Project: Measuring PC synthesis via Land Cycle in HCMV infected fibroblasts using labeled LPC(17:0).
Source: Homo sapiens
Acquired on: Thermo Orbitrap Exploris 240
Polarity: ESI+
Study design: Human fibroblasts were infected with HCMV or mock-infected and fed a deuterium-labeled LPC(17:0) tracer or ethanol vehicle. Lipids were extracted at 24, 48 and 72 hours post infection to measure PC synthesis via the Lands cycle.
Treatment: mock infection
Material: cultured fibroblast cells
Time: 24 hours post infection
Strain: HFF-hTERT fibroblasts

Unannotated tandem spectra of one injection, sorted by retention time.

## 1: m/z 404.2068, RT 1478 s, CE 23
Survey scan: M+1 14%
(83.102,16), (202.078,100), (228.969,32), (353.945,21)

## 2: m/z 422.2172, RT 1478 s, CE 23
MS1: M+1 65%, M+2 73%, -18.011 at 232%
(53.063,14), (70.937,15), (202.078,58), (228.966,100), (254.926,16)
(326.825,14)

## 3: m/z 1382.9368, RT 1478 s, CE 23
(202.078,100), (674.566,26), (791.890,30)

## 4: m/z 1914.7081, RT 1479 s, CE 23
(177.718,23), (202.078,100), (210.227,23), (228.962,37), (1189.689,28)

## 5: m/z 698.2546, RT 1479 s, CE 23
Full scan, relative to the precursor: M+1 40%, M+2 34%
(88.911,21), (97.908,19), (181.111,23), (202.079,100), (228.967,37)
(252.139,20), (295.104,47), (511.063,22)

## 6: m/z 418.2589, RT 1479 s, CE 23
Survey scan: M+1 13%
(70.978,19), (92.862,18), (106.853,19), (202.078,100), (203.082,22)
(278.712,21)

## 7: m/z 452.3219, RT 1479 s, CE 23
(57.025,20), (142.042,26), (161.170,24), (202.078,100), (203.086,36)
(228.968,48), (245.814,25)

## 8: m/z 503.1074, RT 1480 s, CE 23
(61.046,18), (66.063,16), (171.128,17), (184.236,16), (202.078,100)
(251.246,17), (281.051,19), (299.061,28), (415.036,39)

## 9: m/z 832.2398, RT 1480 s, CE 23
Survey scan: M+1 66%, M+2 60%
(203.775,7), (221.085,11), (228.959,10), (239.095,17), (252.293,8)
(281.050,11), (299.062,35), (326.119,7), (355.070,100), (359.030,18)
(409.373,8), (429.090,15)

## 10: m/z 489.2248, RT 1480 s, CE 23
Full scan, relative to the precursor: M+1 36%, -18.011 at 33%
(61.981,5), (73.067,6), (80.115,5), (147.813,5), (228.970,9)
(489.225,100)

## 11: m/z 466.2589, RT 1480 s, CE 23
(66.167,78), (70.150,68), (97.335,70), (134.701,66), (174.662,90)
(224.585,80), (228.961,100), (285.215,80)

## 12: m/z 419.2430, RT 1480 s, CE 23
(71.032,80), (112.146,78), (228.964,100), (362.809,87)

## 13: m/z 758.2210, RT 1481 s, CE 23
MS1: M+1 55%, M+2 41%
(80.948,5), (142.923,5), (149.045,11), (160.100,4), (221.085,16)
(225.043,11), (228.969,9), (239.096,17), (247.127,5), (281.051,42)
(299.062,100), (341.019,10), (353.204,5), (355.070,45), (359.028,33)
(394.697,5), (415.036,50), (429.088,56), (503.107,76)

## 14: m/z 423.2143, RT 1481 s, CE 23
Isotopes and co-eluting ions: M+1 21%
(57.946,6), (85.066,7), (87.904,6), (88.978,9), (94.123,6)
(103.939,7), (183.921,6), (208.081,6), (210.246,6), (228.963,21)
(232.754,7), (357.765,6), (423.213,100)

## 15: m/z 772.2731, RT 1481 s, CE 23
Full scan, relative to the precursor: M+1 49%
(105.136,83), (196.850,83), (198.902,80), (213.965,92), (223.064,92)
(230.208,79), (546.302,95), (569.633,100), (708.733,91)

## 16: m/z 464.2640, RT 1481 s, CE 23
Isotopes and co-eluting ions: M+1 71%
(52.996,78), (61.957,69), (350.135,91), (387.143,100)

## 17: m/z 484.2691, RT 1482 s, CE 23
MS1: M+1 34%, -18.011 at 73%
(156.084,47), (167.875,34), (201.141,42), (228.966,46), (274.190,41)
(299.001,38), (402.308,45), (484.275,100)

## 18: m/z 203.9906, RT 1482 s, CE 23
(50.947,16), (69.961,16), (118.136,14), (203.991,100)

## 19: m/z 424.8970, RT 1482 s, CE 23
(152.183,100), (393.752,96)

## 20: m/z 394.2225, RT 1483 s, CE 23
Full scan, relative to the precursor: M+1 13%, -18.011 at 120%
(54.963,52), (74.894,58), (87.020,50), (127.929,48), (202.066,100)
(205.151,53), (228.961,68)

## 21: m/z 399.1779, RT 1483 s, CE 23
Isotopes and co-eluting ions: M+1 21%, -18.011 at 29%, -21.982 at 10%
(111.844,2), (202.089,5), (203.070,2), (248.916,2), (275.259,2)
(292.297,2), (306.790,2), (399.178,100)

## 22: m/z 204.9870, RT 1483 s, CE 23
(48.073,9), (88.978,26), (204.987,100)

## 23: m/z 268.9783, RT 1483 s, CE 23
(103.106,89), (142.014,100), (232.286,93)

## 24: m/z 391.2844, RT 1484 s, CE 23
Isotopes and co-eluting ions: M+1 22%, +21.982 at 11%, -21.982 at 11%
(101.952,90), (228.967,100), (244.773,86), (262.069,82), (267.244,85)
(341.318,89)

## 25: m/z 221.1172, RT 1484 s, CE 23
(90.977,26), (193.122,6), (202.089,8), (221.117,100)

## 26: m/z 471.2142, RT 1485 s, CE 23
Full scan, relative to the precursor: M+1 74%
(75.052,9), (129.149,12), (139.985,12), (144.868,12), (228.965,100)
(471.214,80)

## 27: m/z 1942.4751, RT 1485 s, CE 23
(170.404,75), (179.384,76), (185.669,100), (207.881,81), (227.528,92)
(352.046,89), (433.066,77), (488.233,89), (589.807,88), (600.505,97)
(648.111,88), (670.012,76), (723.761,77), (745.576,93)

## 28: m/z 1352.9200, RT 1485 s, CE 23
(187.911,61), (202.066,100), (268.208,55), (467.785,58), (489.547,68)
(498.903,58), (723.979,62), (749.204,53), (778.710,57), (867.156,58)
(921.863,71), (1246.778,62)

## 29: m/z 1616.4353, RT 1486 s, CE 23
(169.416,81), (182.904,83), (203.656,71), (228.965,73), (238.063,81)
(307.964,78), (448.965,76), (689.772,73), (1254.939,85), (1574.879,100)

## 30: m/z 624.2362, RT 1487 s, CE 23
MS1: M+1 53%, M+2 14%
(78.063,88), (442.437,100), (446.243,94), (465.673,95)

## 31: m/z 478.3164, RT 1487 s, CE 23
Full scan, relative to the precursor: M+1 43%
(111.107,71), (183.051,77), (220.054,79), (227.837,82), (228.960,100)
(233.087,75), (383.421,74)

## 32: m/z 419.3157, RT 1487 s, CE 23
(54.700,81), (70.305,81), (78.483,92), (89.205,77), (105.419,81)
(116.405,76), (147.742,80), (180.007,81), (214.179,78), (252.710,82)
(270.484,100)

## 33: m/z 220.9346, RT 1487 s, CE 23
(71.880,21), (90.977,100), (144.047,21), (150.146,21), (159.809,18)
(163.086,19), (165.056,23)

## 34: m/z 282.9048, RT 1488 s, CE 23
(63.983,50), (87.014,54), (99.975,54), (109.923,55), (193.151,51)
(202.066,100)

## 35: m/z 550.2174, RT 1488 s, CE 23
(191.232,96), (203.051,90), (225.115,81), (228.968,100), (279.268,93)
(338.320,84), (368.933,89)

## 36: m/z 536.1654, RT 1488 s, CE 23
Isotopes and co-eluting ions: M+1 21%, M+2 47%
(89.049,71), (119.985,80), (187.027,70), (203.151,75), (228.961,100)
(240.937,67), (263.923,89), (281.052,87), (299.062,83), (314.189,69)
(438.232,67)

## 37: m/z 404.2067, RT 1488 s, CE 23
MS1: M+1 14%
(56.987,52), (57.961,50), (175.193,51), (176.039,50), (202.089,100)
(226.920,46), (228.960,67), (228.972,51), (295.292,54), (353.943,58)

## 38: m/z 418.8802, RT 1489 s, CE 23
(156.165,30), (194.882,30), (228.966,100), (238.235,36), (277.174,30)

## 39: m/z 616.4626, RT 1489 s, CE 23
(69.379,78), (69.783,93), (70.207,92), (104.153,92), (116.872,84)
(127.520,78), (211.899,100), (529.579,85)

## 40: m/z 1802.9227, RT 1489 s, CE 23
(209.745,100), (247.935,81), (275.773,89), (348.108,95), (393.903,84)
(456.887,93), (654.102,78), (694.210,96), (777.109,86), (947.302,82)

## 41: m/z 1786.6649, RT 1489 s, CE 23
(202.089,100), (228.968,57), (373.997,53), (376.327,56), (610.490,63)
(661.230,57), (723.538,56), (871.562,60), (1036.049,65), (1237.766,63)
(1564.032,70), (1764.722,61)

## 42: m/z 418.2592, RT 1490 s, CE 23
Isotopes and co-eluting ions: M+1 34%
(170.186,86), (175.896,100), (195.062,70), (269.238,95)

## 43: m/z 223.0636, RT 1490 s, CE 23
(96.872,15), (110.114,13), (223.063,100)

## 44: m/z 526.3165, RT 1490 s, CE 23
(115.045,89), (284.970,95), (322.699,98), (441.973,100)

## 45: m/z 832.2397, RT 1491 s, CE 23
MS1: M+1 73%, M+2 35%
(107.967,13), (221.085,12), (225.043,13), (228.964,21), (239.095,25)
(281.051,20), (299.062,36), (335.943,10), (355.070,100), (359.031,15)
(415.035,17), (429.090,18), (468.899,11), (477.936,12), (531.033,11)
(554.824,11), (692.938,11)

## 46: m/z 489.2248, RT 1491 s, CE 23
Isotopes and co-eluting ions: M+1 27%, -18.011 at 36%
(57.009,6), (73.888,5), (228.970,6), (275.869,6), (377.292,7)
(421.672,6), (489.225,100)

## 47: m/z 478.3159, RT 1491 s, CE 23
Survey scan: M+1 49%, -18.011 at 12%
(76.921,49), (79.095,46), (95.944,51), (153.093,51), (202.066,100)
(228.961,60), (236.773,47), (339.199,52)

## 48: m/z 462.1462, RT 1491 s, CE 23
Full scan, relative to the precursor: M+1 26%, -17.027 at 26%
(56.970,100), (133.015,100), (178.215,96), (264.110,89), (406.980,89)

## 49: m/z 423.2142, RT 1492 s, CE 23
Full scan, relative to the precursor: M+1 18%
(87.122,4), (104.937,5), (110.112,5), (173.112,6), (228.970,10)
(246.759,5), (423.214,100)

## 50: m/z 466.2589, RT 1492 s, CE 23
(96.921,53), (187.065,50), (202.066,100), (228.971,78)

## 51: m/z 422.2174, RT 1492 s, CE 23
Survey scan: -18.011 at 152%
(53.379,66), (68.531,76), (72.732,78), (78.283,70), (81.532,71)
(83.452,71), (83.656,64), (102.764,67), (125.711,66), (127.991,67)
(135.629,69), (143.562,67), (200.513,61), (201.599,59), (208.555,70)
(228.961,100), (310.575,66)
